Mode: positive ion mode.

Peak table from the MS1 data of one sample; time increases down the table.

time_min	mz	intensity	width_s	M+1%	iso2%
15.74	341.277	1.5e1	6	-	-
15.75	658.612	5.6e1	6	-	-
15.75	482.465	5.2e1	7	-	-
15.75	623.631	4.7e1	2	-	-
15.75	485.481	2.3e1	5	-	-
15.75	313.282	1.4e1	7	-	-
15.75	660.642	6.7e1	24	-	-
15.75	628.576	5.2e1	6	-	-
15.75	598.616	3.9e1	4	-	-
15.75	413.285	3.7e1	7	-	-
15.75	712.676	3.4e1	12	-	-
15.75	571.512	2.3e1	4	-	-
15.75	162.908	1.2e1	6	-	-
15.76	581.582	6.1e1	4	-	-
15.76	537.520	5.5e1	26	-	-
15.76	611.636	3.8e1	4	-	-
15.76	542.551	3.7e1	4	-	-
15.76	142.988	2.4e1	3	-	-
15.76	627.674	1.5e1	3	-	-
15.77	676.679	6.3e1	3	-	-
15.77	647.628	3.8e1	4	-	-
15.77	684.636	3.8e1	7	-	-
15.77	492.451	3.4e1	5	-	-
15.77	480.447	3.3e1	5	39	-
15.77	718.725	3.0e1	4	-	-
15.77	599.531	2.2e1	5	-	-
15.77	453.784	1.7e1	3	-	-
15.78	662.654	6.8e1	7	-	-
15.78	664.662	6.4e1	7	57	-
15.78	633.612	5.1e1	7	-	-
15.78	494.466	5.0e1	5	-	-
15.78	642.592	4.9e1	16	-	-
15.78	482.472	4.7e1	6	48	-
15.78	654.634	4.7e1	5	-	-
15.78	700.672	3.7e1	5	-	-
15.78	640.573	3.3e1	6	-	-
15.78	624.518	1.5e1	5	-	-
15.78	464.428	1.4e1	5	-	-
15.79	577.549	6.0e1	12	-	-
15.79	678.682	5.3e1	5	-	-
15.79	692.698	5.1e1	4	-	-
15.79	521.482	3.0e1	7	-	-
15.79	584.493	2.5e1	5	-	-
15.79	450.405	2.2e1	6	-	-
15.79	730.724	2.1e1	6	-	-
15.79	515.538	1.9e1	4	-	-
15.79	165.993	1.9e1	6	-	-
15.80	674.659	6.2e1	16	-	-
15.80	569.579	5.7e1	6	-	-
15.80	506.465	4.3e1	5	-	-
15.80	656.617	4.2e1	3	-	-
15.80	527.538	3.7e1	6	-	-
15.80	685.630	2.0e1	3	-	-
15.80	129.991	1.4e1	5	-	-
15.80	619.439	1.4e1	7	-	-
15.80	600.553	6.3e1	9	-	-
15.80	556.562	5.9e1	6	-	-
15.80	649.638	5.5e1	3	-	-
15.80	670.635	4.7e1	4	-	-
15.80	665.650	4.7e1	4	-	-
15.80	661.640	3.7e1	3	-	-
15.80	698.656	3.7e1	8	-	-
15.80	639.657	3.5e1	4	-	-
15.80	544.483	3.2e1	3	-	-
15.80	529.364	3.2e1	4	-	-
15.80	454.443	2.5e1	4	-	-
15.81	574.539	7.1e1	5	-	-
15.81	614.563	5.6e1	4	-	-
15.81	506.470	4.6e1	14	-	-
15.81	532.488	4.5e1	7	-	-
15.81	556.576	4.1e1	6	-	-
15.81	561.519	3.7e1	4	-	-
15.81	514.526	3.4e1	7	-	-
15.81	716.702	3.4e1	12	-	-
15.81	395.223	3.4e1	7	-	-
15.81	695.614	1.1e1	5	-	-
15.82	539.540	5.2e1	4	-	-
15.82	523.499	4.4e1	8	-	-
15.82	511.494	3.7e1	5	-	-
15.82	505.249	2.8e1	9	-	-
15.82	507.468	2.6e1	11	-	-
15.82	504.449	2.4e1	9	-	-
15.82	701.662	2.1e1	3	-	-
15.83	650.650	6.7e1	5	-	-
15.83	589.546	5.4e1	16	-	-
15.83	647.630	4.0e1	3	-	-
15.83	668.614	3.9e1	4	-	-
15.83	528.556	3.2e1	4	-	-
15.83	677.678	2.9e1	5	-	-
15.83	486.499	2.7e1	11	-	-
15.83	117.964	1.1e1	4	-	-
15.84	664.674	5.6e1	5	-	-
15.84	140.996	5.1e1	13	-	-
15.84	555.560	5.0e1	7	-	-
15.84	541.552	4.5e1	19	-	-
15.84	265.962	2.3e1	12	-	-
15.84	490.440	1.9e1	5	-	-
15.84	393.297	1.5e1	9	-	-
15.84	442.441	1.2e1	4	-	-
15.85	563.541	7.1e1	16	-	-
15.85	607.598	6.8e1	28	-	-
15.85	498.505	5.2e1	8	-	-
15.85	670.625	3.6e1	3	-	-
15.85	186.983	3.6e1	8	-	-
15.85	758.730	1.6e1	6	-	-
15.85	136.024	1.6e1	3	-	-
15.86	660.638	7.2e1	5	-	-
15.86	226.957	6.2e1	4	-	-
15.86	666.665	5.1e1	5	-	-
15.86	633.617	4.9e1	7	-	-
15.86	631.596	4.4e1	13	-	-
15.86	558.502	4.4e1	7	-	-
15.86	601.538	3.6e1	7	-	-
15.86	112.517	3.5e1	8	-	-
15.86	629.577	3.1e1	3	-	-
15.86	507.267	2.6e1	3	-	-
15.86	728.698	2.3e1	3	-	-
15.86	732.716	3.1e1	3	-	-
15.86	470.476	3.1e1	9	-	-
15.86	671.630	2.7e1	4	-	-
15.86	719.722	2.3e1	4	-	-
15.86	746.728	2.1e1	6	-	-
15.87	508.485	6.7e1	3	48	-
15.87	223.991	3.4e1	6	-	-
15.87	492.454	3.0e1	4	-	-
15.87	504.462	2.9e1	4	-	-
15.87	734.738	1.9e1	4	-	-
15.87	456.451	1.9e1	5	-	-
15.88	652.668	6.1e1	9	-	-
15.88	498.497	5.4e1	6	-	-
15.88	569.588	5.0e1	4	-	-
15.88	601.550	3.3e1	3	-	-
15.88	430.908	2.6e1	8	-	-
15.88	742.705	2.4e1	5	-	-
15.88	103.956	2.1e1	16	-	-
15.88	129.988	1.6e1	3	-	-
15.88	452.432	1.4e1	4	-	-
15.88	634.894	1.2e1	4	-	-
15.89	556.571	5.1e1	6	-	-
15.89	583.588	4.6e1	5	-	-
15.89	182.963	3.9e1	10	-	-
15.89	706.714	3.4e1	3	-	-
15.89	544.483	3.2e1	2	-	-
15.89	505.261	2.3e1	4	-	-
15.89	138.981	1.3e1	7	-	-
15.89	543.456	1.2e1	6	-	-
15.90	551.537	6.2e1	16	-	-
15.90	485.346	4.3e1	3	-	-
15.90	528.545	3.7e1	9	-	-
15.90	615.562	3.6e1	6	-	-
15.90	519.464	2.2e1	8	-	-
15.90	493.448	1.7e1	4	-	-
15.90	756.729	1.6e1	5	-	-
15.90	306.895	1.6e1	10	-	-
15.91	496.485	6.6e1	17	-	-
15.91	589.548	5.3e1	4	-	-
15.91	494.474	5.2e1	10	-	-
15.91	651.641	4.7e1	4	-	-
15.91	158.967	3.5e1	16	-	-
15.91	466.434	2.5e1	3	-	-
15.91	546.499	6.8e1	33	-	-
15.91	635.621	6.4e1	7	-	-
15.91	617.578	5.4e1	12	-	-
15.91	542.561	4.4e1	7	-	-
15.91	718.705	3.9e1	3	-	-
15.91	518.471	3.7e1	5	-	-
15.91	500.513	3.2e1	8	-	-
15.91	744.735	2.5e1	4	-	-
15.91	442.329	1.6e1	4	-	-
15.91	102.086	1.4e1	4	-	-
15.92	674.654	6.0e1	5	-	-
15.92	702.683	5.0e1	16	-	-
15.92	625.646	4.4e1	7	-	-
15.92	556.582	4.1e1	5	-	-
15.92	468.457	2.8e1	11	-	-
15.93	605.582	6.3e1	6	-	-
15.93	656.604	5.2e1	9	-	-
15.93	603.560	5.2e1	7	-	-
15.93	484.490	4.5e1	3	-	-
15.93	643.616	3.9e1	4	-	-
15.93	541.541	3.8e1	6	-	-
15.93	559.484	2.5e1	4	-	-
15.93	504.454	2.2e1	5	-	-
15.93	726.698	2.0e1	7	-	-
15.93	758.731	1.7e1	4	-	-
15.93	457.336	1.5e1	4	-	-
15.94	565.556	6.8e1	14	-	-
15.94	586.538	5.7e1	5	-	-
15.94	532.487	5.1e1	7	-	-
15.94	677.670	3.9e1	9	-	-
15.94	643.603	3.3e1	8	-	-
15.94	668.601	2.8e1	3	-	-
15.94	573.502	2.8e1	4	-	-
15.94	530.466	2.6e1	3	-	-
15.95	498.504	6.2e1	3	-	-
15.95	441.320	4.9e1	11	-	-
15.95	615.552	4.8e1	5	-	-
15.95	397.301	4.1e1	3	-	-
15.95	611.635	4.0e1	4	-	-
15.95	547.506	3.7e1	7	-	-
15.95	492.447	2.9e1	4	-	-
15.95	717.700	2.3e1	9	-	-
15.95	355.276	1.8e1	14	-	-
15.95	149.936	1.5e1	4	-	-
15.95	491.435	1.4e1	5	-	-
15.95	101.504	1.1e1	5	-	-
15.95	105.955	1.1e1	4	-	-
15.96	692.706	5.0e1	15	-	-
15.96	558.496	4.7e1	9	-	-
15.96	661.647	4.6e1	9	-	-
15.96	141.985	4.1e1	4	-	-
15.96	146.982	3.8e1	10	-	-
15.96	531.471	2.2e1	3	-	-
15.96	399.306	2.1e1	7	-	-
15.96	466.444	2.0e1	4	-	-
15.96	369.301	1.4e1	4	-	-
15.96	494.462	4.6e1	9	-	-
15.96	687.661	3.0e1	13	-	-
15.96	573.512	3.0e1	6	-	-
15.96	521.491	2.6e1	6	-	-
15.96	754.713	1.7e1	4	-	-
15.96	515.415	1.5e1	7	-	-
15.97	600.550	6.4e1	7	-	-
15.97	666.683	5.4e1	7	-	-
15.97	647.624	5.3e1	10	-	-
15.97	702.671	4.8e1	6	-	-
15.97	383.302	4.3e1	6	-	-
15.97	631.590	4.1e1	4	-	-
15.97	665.681	3.5e1	5	-	-
15.97	495.471	2.5e1	8	-	-
15.97	713.668	2.2e1	5	-	-
15.97	685.641	2.1e1	6	-	-
15.98	284.296	6.9e1	8	-	-
15.98	614.562	6.4e1	6	-	-
15.98	706.718	4.9e1	5	-	-
15.98	165.993	1.7e1	6	-	-
15.98	490.427	1.6e1	5	-	-
15.98	185.117	1.1e1	5	-	-
15.99	595.595	7.2e1	20	-	-
15.99	520.485	6.6e1	17	-	-
15.99	690.680	5.8e1	26	-	-
15.99	555.565	5.6e1	6	-	-
15.99	603.571	5.3e1	7	-	-
15.99	570.582	4.3e1	7	-	-
15.99	629.577	3.5e1	10	-	-
15.99	186.980	2.6e1	10	-	-
15.99	741.702	1.3e1	4	-	-
16.00	577.547	6.1e1	9	-	-
16.00	494.474	5.0e1	7	-	-
16.00	186.151	1.8e1	5	-	-
16.00	498.902	1.6e1	4	-	-
16.00	147.937	1.6e1	9	-	-
16.01	670.635	5.0e1	5	-	-
16.01	706.709	4.6e1	6	-	-
16.01	413.270	4.1e1	3	-	-
16.01	631.598	3.7e1	3	-	-
16.01	671.623	3.2e1	4	-	-
16.02	664.674	7.3e1	6	-	-
16.02	658.629	6.5e1	3	-	-
16.02	143.958	5.8e1	6	-	-
16.02	549.519	5.1e1	4	-	-
16.02	158.965	4.6e1	5	-	-
16.02	572.522	4.3e1	5	-	-
16.02	645.605	4.3e1	3	-	-
16.02	587.539	3.9e1	5	-	-
16.02	265.965	3.5e1	5	-	-
16.02	507.474	2.5e1	6	-	-
16.02	112.516	2.5e1	13	-	-
16.02	740.712	1.9e1	4	-	-
16.02	569.408	1.8e1	5	-	-
16.02	553.556	6.7e1	6	-	-
16.02	539.529	5.9e1	4	-	-
16.02	692.697	5.8e1	3	-	-
16.02	589.551	5.3e1	4	-	-
16.02	509.483	3.8e1	10	-	-
16.02	689.665	3.4e1	13	-	-
16.02	513.525	2.5e1	4	-	-
16.02	487.360	2.3e1	10	-	-
16.03	591.570	6.5e1	21	-	-
16.03	563.529	6.2e1	24	-	-
16.03	577.554	6.0e1	7	-	-
16.03	661.633	4.7e1	6	-	-
16.03	570.594	4.4e1	6	-	-
16.03	527.530	3.4e1	8	-	-
16.03	407.330	3.2e1	6	-	-
16.03	113.018	2.8e1	6	-	-
16.03	505.452	1.5e1	6	-	-
16.03	663.467	1.4e1	5	-	-
16.04	644.603	7.0e1	4	-	-
16.04	674.657	6.9e1	9	-	-
16.04	678.676	6.3e1	3	-	-
16.04	484.489	4.5e1	8	-	-
16.04	558.507	3.9e1	19	-	-
16.04	716.699	3.3e1	4	-	-
16.04	441.328	2.9e1	6	-	-
16.04	468.449	2.8e1	5	-	-
16.04	492.452	2.6e1	6	-	-
16.04	250.176	1.7e1	6	-	-
16.04	102.076	1.3e1	4	-	-
16.05	609.612	6.0e1	14	-	-
16.05	498.500	5.9e1	17	-	-
16.05	569.577	5.2e1	14	-	-
16.05	659.621	4.7e1	8	-	-
16.05	675.648	3.3e1	4	-	-
16.05	718.714	3.0e1	7	-	-
16.05	440.422	1.3e1	3	-	-
16.05	428.419	1.1e1	5	-	-
16.06	508.483	6.5e1	11	-	-
16.06	704.698	5.2e1	26	-	-
16.06	686.657	5.1e1	26	-	-
16.06	615.564	5.1e1	6	-	-
16.06	637.640	4.8e1	3	-	-
16.06	700.677	3.9e1	3	-	-
16.06	665.681	3.4e1	7	-	-
16.06	556.473	2.4e1	3	-	-
16.07	542.564	4.2e1	6	-	-
16.07	639.665	4.1e1	14	-	-
16.07	518.476	3.4e1	5	-	-
16.07	570.492	2.9e1	3	-	-
16.07	559.498	2.8e1	5	-	-
16.07	566.879	2.7e1	6	-	-
16.07	142.991	2.0e1	7	-	-
16.07	741.688	1.7e1	4	-	-
16.07	754.703	1.7e1	4	-	-
16.07	147.930	1.3e1	4	-	-
16.07	623.617	5.6e1	7	-	-
16.07	635.628	5.6e1	6	-	-
16.07	702.676	5.2e1	3	-	-
16.07	705.684	2.5e1	5	-	-
16.07	468.458	2.4e1	7	-	-
16.08	512.516	7.2e1	30	-	-
16.08	645.598	4.6e1	4	-	-
16.08	694.697	4.3e1	4	-	-
16.08	383.302	3.4e1	4	-	-
16.08	223.989	2.2e1	5	-	-
16.08	149.933	1.8e1	4	-	-
16.08	531.386	1.7e1	5	-	-
16.08	306.896	1.2e1	5	-	-
16.09	619.589	5.9e1	7	-	-
16.09	653.672	3.2e1	9	-	-
16.09	464.413	1.5e1	7	-	-
16.09	663.447	1.5e1	5	-	-
16.09	501.516	1.2e1	5	-	-
16.10	586.534	5.5e1	9	-	-
16.10	617.571	4.9e1	10	-	-
16.10	716.694	3.7e1	5	-	-
16.10	480.442	3.5e1	4	-	-
16.10	547.496	3.5e1	5	-	-
16.10	103.956	2.8e1	6	-	-
16.10	436.378	1.7e1	7	-	-
16.11	609.604	7.0e1	7	-	-
16.11	551.527	6.5e1	4	-	-
16.11	635.617	5.2e1	7	-	-
16.11	140.996	3.9e1	8	-	-
16.11	525.529	3.7e1	5	-	-
16.11	597.606	3.7e1	8	-	-
16.11	706.715	3.2e1	4	-	-
16.11	182.961	2.7e1	5	-	-
16.11	746.772	2.1e1	4	-	-
16.12	684.633	4.7e1	11	-	-
16.12	629.567	4.4e1	5	-	-
16.12	756.729	1.8e1	5	-	-
16.12	100.009	1.4e1	5	-	-
16.13	595.590	6.9e1	10	-	-
16.13	656.610	5.3e1	8	-	-
16.13	680.689	5.3e1	4	-	-
16.13	584.587	5.2e1	3	-	-
16.13	611.625	5.0e1	3	-	-
16.13	589.549	4.9e1	3	-	-
16.13	506.466	4.5e1	5	-	-
16.13	673.644	3.2e1	6	-	-
16.13	495.476	2.6e1	7	-	-
16.13	136.023	1.8e1	8	-	-
16.13	472.485	1.8e1	9	-	-
16.13	496.478	5.6e1	4	-	-
16.13	601.550	4.4e1	8	-	-
16.13	742.704	2.4e1	3	-	-
16.13	537.898	1.9e1	7	-	-
16.13	105.953	1.1e1	6	-	-
16.14	688.671	5.6e1	21	-	-
16.14	555.566	5.6e1	21	-	-
16.14	541.546	4.6e1	5	-	-
16.14	597.617	4.6e1	5	-	-
16.14	544.479	3.4e1	8	-	-
16.14	528.545	3.2e1	7	-	-
16.14	613.537	2.9e1	6	-	-
16.14	786.765	1.4e1	4	-	-
16.14	170.092	1.2e1	3	-	-
16.15	642.584	5.0e1	5	-	-
16.15	651.655	4.9e1	8	-	-
16.15	688.661	4.7e1	4	-	-
16.15	738.703	2.1e1	6	-	-
16.16	569.587	4.4e1	4	-	-
16.16	514.531	3.2e1	3	-	-
16.16	571.605	1.5e1	4	-	-
16.17	532.481	4.4e1	13	-	-
16.17	506.468	4.3e1	5	-	-
16.17	667.676	4.2e1	4	-	-
16.17	521.487	3.0e1	6	-	-
16.17	490.434	1.6e1	5	-	-
